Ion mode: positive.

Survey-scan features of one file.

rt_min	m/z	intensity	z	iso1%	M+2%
8.40	141.000	4.9e1	-	-	-
8.45	133.984	2.9e1	-	-	-
8.48	138.986	6.5e1	-	-	-
8.54	184.933	2.6e1	-	-	-
8.66	140.961	4.1e1	-	-	-
8.66	154.975	2.8e1	-	-	-
8.72	112.963	2.7e1	-	-	-
8.74	139.993	3.9e1	-	-	-
8.76	141.004	3.9e1	-	-	-
8.83	140.998	5.5e1	-	-	-
8.83	112.022	3.7e1	-	-	-
8.84	139.997	3.4e1	-	-	-
8.91	140.960	5.0e1	-	-	-
8.91	182.972	2.6e1	-	-	-
8.91	112.020	2.4e1	-	-	-
8.94	139.995	3.7e1	-	-	-
8.94	243.897	2.9e1	-	-	-
9.03	140.998	5.4e1	-	-	-
9.06	489.128	1.2e2	-	-	-
9.06	475.272	4.2e1	1	33	-
9.06	409.176	2.6e1	-	-	-
9.08	325.055	3.7e1	-	-	-
9.08	486.118	3.1e1	-	-	-
9.11	186.968	5.8e1	-	-	-
9.13	187.938	2.5e1	-	-	-
9.15	137.972	4.1e1	-	-	-
9.15	133.982	3.9e1	-	-	-
9.15	405.227	3.5e1	-	-	-
9.18	369.187	3.4e1	-	-	-
9.20	418.241	1.7e2	1	27	6
9.20	105.075	1.2e2	1	11	-
9.20	222.060	3.9e1	-	-	-
9.20	490.124	3.1e1	-	-	-
9.22	267.134	6.5e1	-	-	-
9.22	490.132	3.7e1	-	-	-
9.23	387.195	1.0e3	1	32	7
9.23	474.269	1.8e2	-	-	-
9.23	121.071	1.7e2	-	-	-
9.23	466.243	1.5e2	1	32	-
9.23	323.058	9.3e1	-	-	-
9.23	488.288	6.9e1	-	-	-
9.23	791.419	2.9e1	-	-	-
9.25	404.227	1.3e2	-	-	-
9.25	432.260	4.8e1	-	-	-
9.25	409.180	3.2e1	-	-	-
9.25	202.994	2.9e1	-	-	-
9.25	355.124	2.6e1	-	-	-
9.28	154.972	3.0e1	-	-	-
9.30	141.967	4.9e1	-	-	-
9.35	111.023	1.2e2	-	-	-
9.35	112.022	5.9e1	-	-	-
9.37	140.999	5.1e1	-	-	-
9.37	139.994	3.6e1	-	-	-
9.37	277.196	2.7e1	-	-	-
9.37	187.936	2.4e1	-	-	-
9.40	125.975	2.8e1	-	-	-
9.42	145.962	5.7e1	-	-	-
9.45	158.970	9.3e1	1	12	-
9.51	187.936	2.9e1	-	-	-
9.52	154.974	2.6e1	-	-	-
9.61	111.024	1.7e2	-	-	-
9.61	112.021	6.5e1	1	11	-
9.62	184.997	6.2e1	-	-	-
9.68	139.995	3.4e1	-	-	-
9.69	114.969	2.9e1	-	-	-
9.79	135.978	2.4e1	-	-	-
9.81	141.004	4.3e1	-	-	-
9.81	241.893	2.6e1	-	-	-
9.83	133.981	5.1e1	-	-	-
9.83	137.970	3.5e1	-	-	-
9.86	125.971	2.5e1	-	-	-
9.88	140.962	3.9e1	-	-	-
9.90	209.198	2.4e1	-	-	-
9.95	140.999	4.3e1	-	-	-
9.96	141.968	5.3e1	-	-	-
9.96	112.023	4.3e1	-	-	-
10.05	137.971	3.5e1	-	-	-
10.22	139.993	3.3e1	-	-	-
10.22	337.252	2.5e1	-	-	-
10.24	135.124	8.0e1	-	-	-
10.24	346.310	6.8e1	-	-	-
10.25	111.023	1.7e2	-	-	-
10.25	253.229	9.5e1	-	-	-
10.25	111.526	2.6e1	-	-	-
10.27	209.200	4.6e1	-	-	-
10.27	332.296	3.4e1	-	-	-
10.29	191.190	1.2e2	1	18	-
10.30	297.254	5.1e1	-	-	-
10.37	141.964	4.5e1	-	-	-
10.37	125.971	2.6e1	-	-	-
10.39	111.023	1.2e2	-	-	-
10.39	112.022	6.4e1	-	-	-
10.39	376.325	4.7e1	-	-	-
10.39	187.934	2.5e1	-	-	-
10.41	390.335	2.8e1	-	-	-
10.51	182.973	2.8e1	-	-	-
10.54	187.938	2.9e1	-	-	-
10.59	140.958	2.9e1	-	-	-
10.61	111.023	1.2e2	-	-	-
10.61	112.022	6.1e1	-	-	-
10.64	141.968	5.3e1	-	-	-
10.70	140.960	2.9e1	-	-	-
10.70	142.996	2.8e1	-	-	-
10.78	182.971	2.7e1	-	-	-
10.87	145.961	5.0e1	-	-	-
10.88	137.972	2.9e1	-	-	-
10.88	187.933	2.6e1	-	-	-
10.92	184.994	4.9e1	-	-	-
10.99	111.024	1.5e2	-	-	-
10.99	112.022	6.8e1	-	-	-
11.07	141.002	5.1e1	-	-	-
11.07	112.022	4.7e1	-	-	-
11.14	140.994	5.1e1	-	-	-
11.14	137.969	3.2e1	-	-	-
11.21	241.896	2.7e1	-	-	-
11.22	111.023	1.8e2	-	-	-
11.22	112.021	8.4e1	-	-	-
11.26	158.972	4.0e1	-	-	-
11.27	243.896	4.3e1	-	-	-
11.27	187.937	2.5e1	-	-	-
11.34	101.971	4.5e1	-	-	-
11.43	241.899	2.5e1	-	-	-
11.43	182.970	2.5e1	-	-	-
11.44	158.970	4.1e1	-	-	-
11.50	101.971	4.6e1	-	-	-
11.61	117.967	7.7e1	-	-	-
11.63	145.962	5.3e1	-	-	-
11.63	186.989	3.0e1	-	-	-
11.75	139.994	3.1e1	-	-	-
11.77	184.995	5.6e1	-	-	-
11.77	141.001	4.9e1	-	-	-
11.77	137.970	2.6e1	-	-	-
11.84	135.978	2.7e1	-	-	-
11.92	111.023	1.8e2	-	-	-
11.92	112.022	8.0e1	-	-	-
11.94	186.984	3.6e1	-	-	-
12.01	572.459	2.6e1	-	-	-
12.04	528.430	3.2e1	1	28	-
12.06	484.407	3.1e1	-	-	-
12.06	528.439	2.6e1	-	-	-
12.09	440.375	3.5e1	-	-	-
12.11	113.972	5.6e1	-	-	-
12.12	141.967	4.1e1	-	-	-
12.19	100.017	6.6e1	-	-	-
12.19	182.969	2.5e1	-	-	-
12.21	243.895	4.2e1	-	-	-
12.23	133.981	4.9e1	-	-	-
12.29	117.966	7.5e1	-	-	-
12.29	186.987	3.2e1	-	-	-
12.31	112.022	7.1e1	-	-	-
12.31	145.963	5.0e1	-	-	-
12.31	111.524	2.6e1	-	-	-
12.40	141.966	3.5e1	-	-	-
12.41	101.076	2.9e1	-	-	-
12.43	139.995	3.4e1	-	-	-
12.43	182.972	2.9e1	-	-	-
12.45	243.895	3.7e1	-	-	-
12.45	241.899	2.6e1	-	-	-
12.52	111.023	1.5e2	-	-	-
12.52	112.022	6.4e1	-	-	-
12.58	133.982	4.1e1	-	-	-
12.58	182.974	2.7e1	-	-	-
12.62	279.171	3.1e1	-	-	-
12.63	149.031	6.2e1	-	-	-
12.63	140.997	4.7e1	-	-	-
12.69	117.967	7.2e1	-	-	-
12.70	113.970	6.1e1	-	-	-
12.70	101.973	4.0e1	-	-	-
12.72	149.941	2.8e1	-	-	-
12.72	147.941	2.7e1	-	-	-
12.74	141.000	4.7e1	-	-	-
12.74	139.995	3.8e1	-	-	-
12.74	141.967	3.4e1	-	-	-
12.82	141.970	3.0e1	-	-	-
12.86	184.995	6.0e1	-	-	-
12.89	186.991	2.5e1	-	-	-
12.96	112.022	6.2e1	-	-	-
13.03	139.995	3.9e1	-	-	-
13.06	135.975	2.4e1	-	-	-
13.08	133.982	4.7e1	-	-	-
13.11	139.992	2.5e1	-	-	-
13.16	182.971	3.6e1	-	-	-
13.18	111.024	1.4e2	-	-	-
13.23	186.987	3.1e1	-	-	-
13.23	142.998	2.8e1	-	-	-
13.26	141.966	3.0e1	-	-	-
13.30	243.895	6.0e1	-	-	-
13.31	140.997	4.3e1	-	-	-
13.33	101.075	3.0e1	-	-	-
13.35	245.895	2.7e1	-	-	-
13.55	141.001	5.3e1	-	-	-
13.59	182.972	4.3e1	-	-	-
13.59	101.971	4.2e1	-	-	-
13.59	186.988	2.9e1	-	-	-
13.64	138.984	4.7e1	-	-	-
13.64	746.601	3.0e1	-	-	-
13.72	182.969	4.4e1	-	-	-
13.74	658.541	3.0e1	-	-	-
13.76	139.996	3.5e1	-	-	-
13.79	790.625	2.5e1	-	-	-
